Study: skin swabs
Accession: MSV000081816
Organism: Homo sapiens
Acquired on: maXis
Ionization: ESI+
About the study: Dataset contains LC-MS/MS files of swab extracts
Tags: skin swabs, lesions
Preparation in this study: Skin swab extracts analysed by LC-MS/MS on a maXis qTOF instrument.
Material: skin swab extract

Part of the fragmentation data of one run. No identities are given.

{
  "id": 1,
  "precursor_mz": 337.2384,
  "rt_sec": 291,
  "ms2": {"100.071": 141,"141.092": 152,"147.116": 226,"193.128": 458,"201.163": 169,"229.194": 147,"231.215": 201,"237.165": 170,"245.225": 718,"246.223": 226,"255.211": 306,"259.170": 152,"271.212": 430,"273.222": 400,"291.234": 428,"292.232": 234,"301.216": 705,"302.218": 224,"303.199": 158,"317.209": 521,"319.224": 999,"335.224": 186}
}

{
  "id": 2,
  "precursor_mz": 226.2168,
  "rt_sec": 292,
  "ms2": {"81.070": 80,"111.968": 63,"186.960": 26,"226.221": 999}
}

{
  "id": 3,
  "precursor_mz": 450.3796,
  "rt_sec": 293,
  "ms2": {"102.069": 34,"129.067": 29,"155.095": 27,"161.117": 23,"191.123": 25,"212.232": 26,"233.062": 28,"241.181": 31,"256.269": 83,"264.180": 26,"289.709": 24,"300.287": 128,"301.292": 50,"323.212": 38,"332.252": 35,"359.191": 30,"374.309": 28,"388.343": 43,"392.085": 26,"431.122": 35,"432.366": 55,"450.378": 999}
}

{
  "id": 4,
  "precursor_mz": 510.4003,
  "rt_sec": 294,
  "ms2": {"89.062": 91,"109.027": 72,"121.041": 62,"125.060": 70,"133.089": 122,"145.055": 66,"149.026": 72,"161.124": 64,"177.108": 127,"183.175": 64,"226.252": 73,"237.081": 98,"294.193": 64,"314.139": 75,"317.159": 65,"389.234": 75,"389.917": 86,"437.228": 102,"448.358": 100,"455.842": 64,"508.381": 291,"510.401": 999}
}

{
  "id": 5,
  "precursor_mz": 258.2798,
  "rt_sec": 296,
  "ms2": {"133.106": 122,"143.131": 80,"195.171": 77,"201.015": 54,"213.150": 70,"223.145": 41,"241.185": 55,"258.281": 999}
}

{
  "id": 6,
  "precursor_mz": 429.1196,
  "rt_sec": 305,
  "ms2": {"161.094": 46,"175.041": 49,"193.053": 133,"194.052": 56,"194.877": 43,"219.063": 59,"222.143": 36,"225.053": 39,"238.078": 45,"254.250": 136,"255.246": 47,"263.085": 34,"281.094": 36,"313.066": 38,"341.059": 135,"385.091": 374,"386.095": 138,"387.092": 35,"387.159": 64,"403.099": 40,"427.262": 42,"429.116": 999}
}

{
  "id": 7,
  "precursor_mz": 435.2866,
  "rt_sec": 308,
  "ms2": {"113.092": 92,"121.046": 93,"139.049": 135,"159.157": 89,"180.979": 98,"187.150": 97,"237.079": 69,"239.159": 108,"242.185": 85,"246.080": 72,"275.201": 88,"279.229": 75,"283.172": 65,"333.160": 77,"370.093": 60,"417.267": 272,"418.254": 119,"418.284": 98,"420.272": 88,"433.199": 79,"433.270": 69,"435.289": 999}
}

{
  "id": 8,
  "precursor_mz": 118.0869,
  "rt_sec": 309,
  "ms2": {"118.086": 999,"118.161": 103}
}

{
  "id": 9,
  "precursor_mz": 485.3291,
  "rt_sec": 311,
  "ms2": {"87.044": 139,"101.056": 116,"105.069": 120,"155.079": 116,"191.140": 102,"197.134": 106,"228.121": 145,"231.249": 136,"233.181": 142,"247.176": 118,"249.146": 111,"271.227": 110,"283.170": 111,"349.139": 111,"392.174": 117,"396.296": 103,"405.314": 145,"449.306": 110,"479.189": 158,"483.306": 129,"483.798": 107,"485.326": 999}
}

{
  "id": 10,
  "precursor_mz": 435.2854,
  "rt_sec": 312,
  "ms2": {"101.071": 69,"119.091": 62,"121.037": 55,"139.051": 109,"187.143": 62,"221.903": 71,"228.118": 140,"229.077": 58,"233.127": 83,"245.158": 51,"279.229": 60,"280.235": 66,"357.258": 48,"394.125": 58,"399.215": 70,"411.176": 64,"415.217": 64,"416.211": 100,"417.208": 60,"418.266": 68,"423.179": 51,"435.282": 999}
}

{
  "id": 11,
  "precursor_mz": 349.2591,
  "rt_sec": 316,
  "ms2": {"85.028": 298,"91.042": 223,"127.037": 393,"145.048": 999,"147.091": 61,"147.119": 189,"159.114": 194,"173.123": 205,"175.152": 69,"207.137": 255,"209.197": 186,"215.147": 191,"228.123": 149,"229.163": 165,"255.209": 154,"257.201": 268,"259.954": 69,"290.182": 141,"293.117": 165,"305.212": 380,"333.205": 90,"349.255": 183}
}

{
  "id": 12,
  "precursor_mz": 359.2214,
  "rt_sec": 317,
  "ms2": {"149.136": 142,"213.149": 213,"255.210": 234,"287.129": 237,"287.209": 137,"315.222": 208,"328.034": 189,"337.216": 171,"357.206": 297,"359.226": 999}
}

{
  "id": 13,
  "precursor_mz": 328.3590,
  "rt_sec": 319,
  "ms2": {"101.003": 105,"135.114": 40,"155.102": 14,"174.991": 75,"182.014": 109,"231.132": 61,"268.260": 401,"274.268": 72,"286.092": 54,"286.130": 64,"287.006": 15,"296.128": 44,"310.181": 41,"311.208": 58,"326.336": 110,"328.357": 999}
}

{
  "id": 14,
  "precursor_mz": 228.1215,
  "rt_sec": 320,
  "ms2": {"142.053": 241,"145.922": 198,"156.088": 196,"175.149": 344,"211.100": 153,"212.236": 166,"218.115": 250,"228.119": 999}
}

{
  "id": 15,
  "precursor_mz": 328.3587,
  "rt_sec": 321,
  "ms2": {"95.092": 39,"143.942": 48,"155.105": 39,"164.082": 25,"184.028": 20,"187.072": 63,"193.050": 55,"245.219": 31,"263.108": 35,"265.219": 34,"267.925": 51,"268.263": 518,"269.261": 124,"277.218": 19,"299.185": 39,"302.235": 36,"326.192": 34,"326.330": 20,"328.357": 999}
}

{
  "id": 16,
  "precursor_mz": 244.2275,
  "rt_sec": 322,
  "ms2": {"227.214": 20,"244.226": 999}
}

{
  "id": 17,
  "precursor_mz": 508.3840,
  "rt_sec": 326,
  "ms2": {"101.060": 38,"107.085": 48,"124.083": 49,"159.115": 38,"177.111": 43,"185.094": 35,"226.217": 999,"227.220": 171,"231.131": 52,"297.238": 45,"326.216": 98,"337.219": 44,"340.011": 46,"379.261": 36,"402.329": 41,"406.734": 55,"411.247": 44,"447.331": 39,"461.509": 42,"464.359": 213,"465.364": 91,"508.383": 258}
}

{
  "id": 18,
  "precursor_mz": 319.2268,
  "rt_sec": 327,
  "ms2": {"95.073": 133,"123.117": 199,"129.072": 183,"131.085": 169,"133.097": 229,"151.112": 155,"173.135": 121,"175.137": 143,"179.098": 158,"191.108": 121,"193.122": 264,"231.130": 155,"245.153": 295,"255.210": 707,"256.221": 166,"257.225": 132,"273.223": 999,"276.210": 130,"299.193": 163,"301.217": 686,"302.225": 204,"317.088": 124}
}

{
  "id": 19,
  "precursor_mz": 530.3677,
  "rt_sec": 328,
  "ms2": {"89.064": 235,"149.022": 228,"169.100": 387,"177.110": 276,"183.103": 238,"215.102": 212,"225.056": 257,"228.110": 244,"295.196": 235,"321.176": 238,"349.086": 219,"360.221": 244,"361.196": 320,"393.194": 235,"408.743": 320,"431.243": 273,"451.264": 409,"469.009": 235,"478.297": 231,"484.278": 292,"498.345": 323,"530.371": 999}
}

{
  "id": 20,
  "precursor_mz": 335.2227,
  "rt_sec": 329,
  "ms2": {"84.978": 685,"159.115": 752,"161.127": 628,"164.113": 695,"171.121": 714,"179.105": 714,"217.136": 923,"241.263": 933,"247.199": 580,"253.192": 637,"253.227": 761,"255.218": 723,"269.180": 590,"273.228": 609,"287.208": 752,"289.209": 999,"299.214": 676,"300.215": 885,"301.221": 847,"310.170": 637,"317.217": 618,"322.180": 818}
}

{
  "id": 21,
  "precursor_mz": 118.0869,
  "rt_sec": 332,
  "ms2": {"118.089": 999,"118.121": 204}
}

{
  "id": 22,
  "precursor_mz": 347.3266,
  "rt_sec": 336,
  "ms2": {"109.100": 109,"190.049": 88,"209.129": 105,"215.184": 98,"226.216": 999,"227.111": 58,"227.209": 105,"229.159": 95,"237.153": 60,"239.145": 62,"245.144": 57,"254.251": 119,"258.062": 65,"272.163": 90,"290.197": 59,"299.162": 43,"302.230": 209,"302.271": 951,"303.268": 76,"305.242": 164,"327.159": 95,"329.253": 84}
}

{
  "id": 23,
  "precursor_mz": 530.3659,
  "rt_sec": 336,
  "ms2": {"117.089": 16,"121.089": 21,"133.084": 46,"147.105": 23,"173.082": 15,"175.094": 17,"177.146": 17,"204.145": 16,"266.159": 16,"283.146": 15,"301.295": 24,"322.168": 18,"324.253": 120,"325.251": 19,"331.221": 17,"395.214": 15,"417.142": 15,"512.390": 15,"518.867": 23,"521.315": 15,"528.401": 33,"530.365": 999}
}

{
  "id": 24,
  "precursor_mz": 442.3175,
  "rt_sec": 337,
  "ms2": {"109.108": 206,"126.033": 130,"162.990": 113,"176.975": 88,"188.160": 105,"192.179": 95,"207.185": 92,"235.150": 100,"248.093": 104,"251.075": 88,"254.244": 105,"321.224": 92,"330.138": 89,"366.743": 89,"388.772": 104,"423.332": 161,"424.322": 122,"424.350": 106,"440.296": 110,"440.351": 130,"440.395": 138,"442.312": 999}
}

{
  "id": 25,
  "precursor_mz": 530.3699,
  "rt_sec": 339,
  "ms2": {"131.105": 55,"133.085": 86,"138.090": 51,"162.031": 96,"174.121": 49,"233.064": 50,"249.160": 50,"279.172": 53,"281.172": 52,"304.157": 51,"319.232": 42,"355.193": 51,"379.264": 70,"398.194": 50,"418.172": 43,"422.240": 44,"431.191": 68,"433.221": 72,"452.255": 55,"485.293": 53,"528.425": 55,"530.366": 999}
}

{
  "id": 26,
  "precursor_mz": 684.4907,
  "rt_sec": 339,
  "ms2": {"89.059": 187,"95.089": 213,"134.090": 141,"222.138": 192,"237.079": 183,"243.203": 196,"270.943": 159,"307.096": 191,"360.202": 181,"369.156": 174,"375.192": 180,"381.238": 178,"395.099": 185,"402.322": 759,"446.347": 431,"447.347": 180,"490.371": 503,"491.375": 300,"640.465": 166,"677.337": 187,"682.447": 211,"684.492": 999}
}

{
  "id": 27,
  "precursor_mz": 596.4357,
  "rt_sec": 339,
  "ms2": {"87.049": 159,"103.078": 226,"133.087": 510,"145.125": 181,"153.092": 181,"212.144": 197,"271.212": 163,"283.179": 183,"294.947": 173,"315.190": 193,"343.295": 193,"358.291": 226,"402.321": 999,"419.124": 201,"448.335": 216,"490.373": 209,"513.298": 163,"538.347": 210,"544.334": 173,"551.047": 207,"593.608": 228,"596.438": 618}
}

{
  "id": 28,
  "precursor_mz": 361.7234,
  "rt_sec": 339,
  "ms2": {"96.072": 103,"171.118": 77,"188.128": 999,"189.043": 74,"206.155": 129,"226.216": 94,"227.134": 129,"246.111": 107,"259.090": 77,"288.113": 79,"295.219": 81,"313.107": 86,"321.218": 77,"325.230": 90,"329.226": 135,"339.707": 100,"346.199": 60,"353.206": 79,"359.224": 164}
}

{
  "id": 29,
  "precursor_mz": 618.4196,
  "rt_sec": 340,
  "ms2": {"89.060": 32,"133.089": 43,"175.094": 39,"177.107": 72,"187.235": 31,"204.021": 48,"221.139": 33,"227.206": 33,"244.132": 31,"296.038": 40,"305.153": 87,"323.151": 36,"329.207": 46,"332.321": 34,"335.222": 35,"411.242": 40,"462.226": 53,"540.024": 36,"570.099": 33,"599.443": 78,"616.452": 42,"618.419": 999}
}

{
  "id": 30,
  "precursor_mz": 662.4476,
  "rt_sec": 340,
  "ms2": {"128.105": 35,"188.124": 44,"191.136": 36,"197.103": 32,"212.147": 34,"259.146": 31,"284.126": 59,"303.233": 42,"385.088": 39,"433.484": 36,"443.307": 31,"497.787": 46,"502.247": 34,"563.091": 40,"567.290": 36,"573.160": 41,"578.128": 33,"615.415": 41,"659.319": 40,"659.419": 40,"660.489": 88,"662.446": 999}
}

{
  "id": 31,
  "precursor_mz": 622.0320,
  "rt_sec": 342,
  "ms2": {"87.061": 45,"226.976": 101,"229.922": 48,"242.922": 48,"307.181": 74,"309.954": 72,"311.948": 46,"315.199": 67,"331.958": 62,"337.180": 62,"393.963": 71,"413.973": 67,"460.235": 44,"475.991": 49,"478.997": 44,"540.001": 58,"558.010": 46,"570.317": 43,"619.344": 44,"619.429": 148,"620.415": 53,"622.031": 999}
}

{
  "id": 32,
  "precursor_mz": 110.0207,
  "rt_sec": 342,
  "ms2": {"98.512": 999,"100.246": 93,"110.021": 311}
}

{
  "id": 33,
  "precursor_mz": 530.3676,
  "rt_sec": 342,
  "ms2": {"133.102": 395,"186.126": 254,"187.158": 240,"209.137": 288,"218.095": 220,"231.079": 292,"241.219": 216,"243.170": 271,"315.188": 247,"338.183": 343,"397.190": 340,"417.269": 247,"449.297": 244,"449.348": 285,"453.342": 319,"453.407": 264,"471.307": 220,"497.282": 306,"510.372": 288,"513.363": 227,"527.283": 244,"530.368": 999}
}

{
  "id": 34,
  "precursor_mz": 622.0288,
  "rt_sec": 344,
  "ms2": {"103.073": 59,"127.037": 65,"167.922": 56,"177.113": 62,"184.041": 66,"188.127": 58,"221.145": 57,"269.932": 59,"289.117": 85,"331.951": 80,"336.949": 60,"350.952": 59,"365.168": 57,"377.219": 83,"393.969": 84,"416.976": 77,"428.213": 65,"477.298": 67,"478.007": 94,"540.004": 308,"541.959": 59,"622.028": 999}
}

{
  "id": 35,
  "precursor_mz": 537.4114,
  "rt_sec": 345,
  "ms2": {"83.091": 149,"131.073": 144,"172.114": 164,"178.114": 210,"192.978": 181,"255.240": 464,"256.252": 216,"269.207": 159,"284.255": 184,"297.243": 142,"301.129": 131,"335.223": 140,"359.024": 173,"369.243": 146,"485.198": 170,"494.402": 999,"495.410": 229,"501.195": 144,"518.321": 146,"522.342": 146,"534.613": 192,"537.405": 702}
}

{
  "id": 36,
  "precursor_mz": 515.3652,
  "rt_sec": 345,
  "ms2": {"140.079": 135,"149.022": 113,"192.109": 129,"221.132": 104,"228.121": 98,"265.188": 154,"330.171": 108,"335.173": 121,"344.177": 127,"349.172": 129,"355.224": 152,"359.187": 127,"366.247": 133,"378.132": 112,"383.284": 147,"411.275": 102,"453.330": 109,"472.368": 189,"511.944": 155,"512.395": 125,"513.351": 119,"515.373": 999}
}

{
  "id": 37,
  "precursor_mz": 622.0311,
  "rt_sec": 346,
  "ms2": {"157.086": 39,"193.101": 39,"228.139": 37,"229.121": 39,"248.917": 45,"260.918": 41,"268.972": 38,"269.930": 38,"297.210": 41,"307.964": 45,"311.943": 50,"336.948": 38,"447.241": 41,"489.305": 38,"540.006": 137,"547.333": 44,"558.015": 58,"571.361": 41,"583.050": 53,"619.389": 98,"620.176": 41,"622.027": 999}
}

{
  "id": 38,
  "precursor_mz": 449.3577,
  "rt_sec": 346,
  "ms2": {"105.073": 316,"127.079": 294,"186.894": 275,"192.012": 201,"207.169": 212,"209.104": 291,"253.194": 250,"255.245": 877,"306.033": 199,"315.170": 201,"331.188": 223,"342.218": 223,"358.168": 283,"365.079": 196,"386.169": 272,"390.837": 220,"406.353": 999,"407.357": 436,"426.138": 637,"429.207": 226,"447.310": 275,"449.353": 896}
}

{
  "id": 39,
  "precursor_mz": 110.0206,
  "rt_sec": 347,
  "ms2": {"89.508": 295,"98.512": 999,"99.019": 256,"110.019": 316}
}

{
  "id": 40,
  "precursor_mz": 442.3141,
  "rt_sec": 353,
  "ms2": {"85.101": 80,"91.052": 68,"133.098": 122,"151.140": 74,"176.151": 65,"204.167": 79,"210.926": 65,"212.044": 76,"217.199": 86,"219.887": 63,"235.214": 73,"283.215": 82,"361.201": 85,"363.303": 116,"399.774": 67,"407.202": 71,"409.255": 63,"420.763": 64,"425.194": 79,"427.348": 62,"439.264": 72,"442.311": 999}
}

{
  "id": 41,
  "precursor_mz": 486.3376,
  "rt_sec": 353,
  "ms2": {"127.037": 54,"127.145": 66,"133.087": 156,"147.064": 51,"206.114": 62,"223.146": 55,"239.145": 77,"263.194": 54,"277.108": 62,"280.219": 50,"281.153": 74,"313.112": 56,"339.727": 78,"387.181": 54,"407.333": 73,"408.334": 116,"443.365": 80,"455.301": 53,"465.248": 62,"482.265": 52,"484.311": 77,"486.339": 999}
}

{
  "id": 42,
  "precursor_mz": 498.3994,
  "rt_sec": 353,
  "ms2": {"95.092": 251,"133.087": 258,"163.120": 193,"171.175": 353,"173.130": 197,"187.153": 602,"189.156": 403,"197.145": 206,"215.197": 313,"228.129": 356,"230.223": 233,"257.048": 202,"315.203": 204,"377.281": 408,"395.297": 215,"409.312": 317,"437.317": 217,"455.323": 349,"481.376": 541,"482.375": 263,"483.316": 347,"498.405": 999}
}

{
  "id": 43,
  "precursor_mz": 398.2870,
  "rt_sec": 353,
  "ms2": {"151.092": 302,"181.081": 114,"183.103": 80,"191.101": 190,"195.122": 157,"228.148": 128,"232.129": 120,"257.132": 86,"262.245": 122,"270.937": 135,"281.819": 112,"296.292": 342,"301.224": 133,"323.210": 167,"340.286": 114,"353.301": 126,"379.312": 357,"380.030": 120,"380.307": 98,"381.308": 116,"396.290": 118,"398.290": 999}
}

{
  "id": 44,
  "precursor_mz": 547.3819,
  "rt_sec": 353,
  "ms2": {"115.957": 69,"149.112": 66,"195.121": 66,"221.134": 105,"228.119": 551,"240.242": 73,"254.142": 76,"273.201": 74,"277.825": 87,"288.181": 86,"333.213": 77,"341.212": 133,"349.190": 102,"383.226": 76,"468.428": 86,"477.770": 92,"479.246": 65,"525.279": 73,"538.358": 73,"540.841": 89,"545.306": 84,"547.379": 999}
}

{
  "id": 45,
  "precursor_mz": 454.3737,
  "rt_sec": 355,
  "ms2": {"84.090": 239,"133.105": 262,"173.133": 239,"175.075": 257,"177.165": 388,"189.166": 282,"198.964": 236,"202.168": 231,"221.197": 360,"235.153": 324,"239.182": 254,"259.097": 270,"259.230": 290,"275.179": 293,"413.192": 295,"435.222": 252,"437.299": 282,"437.346": 999,"438.347": 753,"438.385": 252,"451.773": 259,"454.374": 591}
}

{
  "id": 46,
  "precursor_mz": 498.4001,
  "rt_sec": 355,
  "ms2": {"80.949": 373,"89.060": 758,"133.082": 397,"175.095": 352,"177.106": 749,"221.140": 585,"226.107": 332,"228.121": 434,"239.176": 373,"244.154": 397,"265.190": 356,"293.192": 487,"349.191": 369,"417.197": 446,"438.236": 503,"453.289": 360,"457.312": 364,"479.303": 332,"481.366": 868,"495.846": 708,"496.341": 373,"498.398": 999}
}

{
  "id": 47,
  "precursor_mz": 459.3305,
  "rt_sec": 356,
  "ms2": {"89.062": 71,"103.092": 48,"115.112": 60,"133.084": 164,"140.069": 54,"177.106": 45,"187.143": 58,"217.101": 46,"221.146": 59,"243.150": 55,"270.273": 50,"349.194": 52,"357.177": 96,"363.314": 86,"393.210": 72,"397.338": 44,"419.152": 47,"422.147": 57,"429.280": 45,"457.227": 69,"457.327": 62,"459.327": 999}
}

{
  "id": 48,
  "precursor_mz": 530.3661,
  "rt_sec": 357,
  "ms2": {"89.062": 190,"133.092": 265,"211.120": 198,"237.075": 177,"239.115": 194,"283.168": 190,"307.202": 179,"311.254": 171,"319.226": 192,"320.240": 215,"322.223": 309,"341.225": 181,"358.748": 184,"382.185": 175,"451.370": 311,"499.806": 184,"507.335": 250,"511.385": 225,"512.380": 248,"528.371": 173,"528.409": 409,"530.361": 999}
}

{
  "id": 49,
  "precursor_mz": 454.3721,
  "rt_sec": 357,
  "ms2": {"130.085": 253,"131.106": 217,"133.073": 209,"133.091": 423,"229.218": 219,"271.064": 217,"273.230": 214,"317.225": 206,"319.232": 217,"340.109": 209,"354.856": 206,"359.180": 250,"367.177": 271,"371.245": 307,"391.158": 297,"414.174": 356,"418.259": 214,"432.186": 201,"437.240": 258,"437.344": 999,"438.210": 217,"454.370": 336}
}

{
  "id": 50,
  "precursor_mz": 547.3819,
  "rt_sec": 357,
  "ms2": {"114.058": 60,"125.080": 49,"169.079": 55,"177.106": 54,"219.163": 54,"228.087": 56,"228.118": 999,"229.124": 129,"230.124": 105,"235.118": 52,"301.207": 65,"302.118": 52,"308.166": 53,"433.937": 56,"468.381": 65,"499.290": 56,"508.299": 66,"525.782": 60,"544.379": 151,"545.271": 52,"545.380": 110,"547.381": 441}
}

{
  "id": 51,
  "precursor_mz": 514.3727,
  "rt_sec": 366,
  "ms2": {"119.051": 25,"133.095": 30,"149.135": 26,"161.135": 24,"165.093": 25,"177.108": 32,"203.178": 39,"219.137": 26,"233.188": 53,"247.177": 38,"253.137": 27,"254.249": 29,"261.132": 69,"277.217": 80,"303.224": 23,"403.231": 51,"411.324": 39,"425.339": 43,"457.327": 78,"471.344": 200,"499.341": 58,"514.373": 999}
}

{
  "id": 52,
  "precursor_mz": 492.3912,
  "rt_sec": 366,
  "ms2": {"133.091": 34,"171.061": 30,"187.124": 33,"209.120": 36,"230.155": 32,"254.247": 999,"255.251": 212,"259.108": 33,"281.231": 31,"283.190": 38,"373.201": 31,"374.220": 32,"402.203": 44,"448.368": 122,"450.157": 31,"451.216": 35,"453.170": 41,"489.297": 36,"492.391": 235}
}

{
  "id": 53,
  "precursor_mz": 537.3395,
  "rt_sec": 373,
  "ms2": {"89.060": 54,"95.090": 49,"103.042": 56,"125.130": 51,"133.089": 55,"149.100": 51,"175.137": 48,"188.139": 60,"214.138": 76,"233.044": 47,"237.166": 48,"278.715": 55,"293.197": 56,"309.287": 45,"346.226": 51,"351.234": 45,"471.339": 48,"479.310": 87,"495.232": 63,"525.325": 64,"535.309": 72,"537.334": 999}
}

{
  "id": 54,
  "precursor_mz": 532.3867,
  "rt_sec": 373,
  "ms2": {"89.061": 307,"101.059": 272,"124.080": 304,"143.091": 284,"145.109": 275,"194.130": 298,"206.134": 251,"210.100": 269,"212.145": 257,"227.199": 393,"256.057": 292,"265.137": 242,"309.239": 269,"321.251": 278,"329.214": 275,"333.217": 254,"349.175": 257,"385.297": 284,"514.828": 251,"515.372": 999,"516.353": 260,"529.316": 310}
}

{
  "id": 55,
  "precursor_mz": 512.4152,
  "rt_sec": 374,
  "ms2": {"105.069": 91,"121.062": 84,"125.126": 85,"133.089": 115,"145.126": 109,"147.100": 112,"177.119": 176,"227.199": 123,"229.223": 86,"249.147": 86,"313.181": 85,"384.177": 101,"397.250": 112,"429.266": 93,"429.318": 999,"430.320": 849,"431.242": 150,"431.323": 193,"433.252": 90,"449.277": 98,"495.390": 339,"512.413": 684}
}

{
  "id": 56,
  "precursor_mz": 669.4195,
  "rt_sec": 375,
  "ms2": {"87.048": 44,"89.059": 49,"173.117": 49,"184.054": 60,"205.141": 57,"267.180": 44,"271.150": 55,"300.195": 46,"300.695": 61,"321.238": 46,"325.213": 42,"343.214": 56,"347.166": 44,"361.236": 62,"395.219": 67,"431.097": 44,"466.248": 49,"476.929": 62,"575.414": 489,"576.419": 108,"667.360": 50,"669.421": 999}
}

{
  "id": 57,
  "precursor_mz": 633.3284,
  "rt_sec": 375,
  "ms2": {"87.085": 19,"121.062": 15,"133.087": 24,"177.110": 36,"239.086": 21,"281.106": 19,"307.180": 16,"309.192": 15,"315.233": 22,"429.299": 17,"429.329": 16,"469.360": 17,"472.257": 17,"513.373": 112,"514.375": 42,"515.389": 17,"553.431": 45,"554.438": 36,"613.333": 16,"631.393": 19,"631.441": 17,"633.325": 999}
}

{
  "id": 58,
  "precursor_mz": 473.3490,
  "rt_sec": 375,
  "ms2": {"121.070": 27,"131.073": 32,"133.093": 32,"147.128": 35,"177.112": 45,"189.161": 26,"199.152": 35,"203.165": 26,"204.179": 29,"221.152": 76,"221.187": 25,"227.201": 238,"228.197": 62,"230.213": 28,"237.156": 31,"240.105": 27,"247.195": 29,"437.363": 30,"455.352": 73,"455.384": 56,"471.331": 28,"473.345": 999}
}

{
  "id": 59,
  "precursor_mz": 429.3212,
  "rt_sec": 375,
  "ms2": {"82.028": 83,"123.125": 121,"131.073": 120,"133.086": 112,"139.150": 69,"149.045": 105,"152.057": 104,"175.142": 85,"189.161": 87,"190.163": 81,"194.097": 102,"215.144": 83,"223.154": 53,"227.199": 632,"245.227": 83,"255.050": 57,"259.226": 110,"315.182": 104,"333.299": 66,"347.309": 64,"427.317": 74,"429.316": 999}
}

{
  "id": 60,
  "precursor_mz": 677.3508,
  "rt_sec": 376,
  "ms2": {"87.047": 18,"129.093": 18,"133.084": 27,"155.090": 24,"193.049": 27,"301.113": 22,"309.126": 31,"309.280": 20,"333.238": 18,"353.205": 19,"355.202": 41,"366.207": 17,"430.240": 20,"472.241": 19,"557.401": 125,"558.410": 43,"559.408": 19,"575.417": 18,"597.455": 22,"657.968": 23,"675.366": 25,"677.350": 999}
}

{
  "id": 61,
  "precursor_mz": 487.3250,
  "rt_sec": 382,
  "ms2": {"89.061": 25,"121.063": 31,"133.086": 36,"165.090": 26,"177.111": 51,"221.139": 19,"265.161": 13,"291.227": 13,"485.290": 391,"485.792": 214,"487.323": 999}
}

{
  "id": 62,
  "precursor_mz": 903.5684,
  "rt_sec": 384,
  "ms2": {"134.090": 5,"247.205": 7,"291.231": 12,"471.242": 6,"567.290": 6,"727.463": 7,"777.421": 5,"817.445": 27,"818.462": 13,"831.453": 6,"882.577": 5,"899.624": 44,"900.067": 5,"900.615": 51,"901.610": 10,"903.563": 999}
}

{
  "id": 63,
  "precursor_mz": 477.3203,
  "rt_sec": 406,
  "ms2": {"89.060": 56,"101.059": 22,"115.075": 26,"124.089": 22,"135.103": 23,"177.112": 61,"178.999": 22,"205.108": 29,"245.186": 22,"283.178": 33,"287.166": 23,"294.222": 22,"342.284": 24,"351.116": 21,"360.292": 22,"375.183": 20,"384.237": 46,"431.246": 27,"475.304": 400,"475.356": 46,"475.806": 241,"477.316": 999}
}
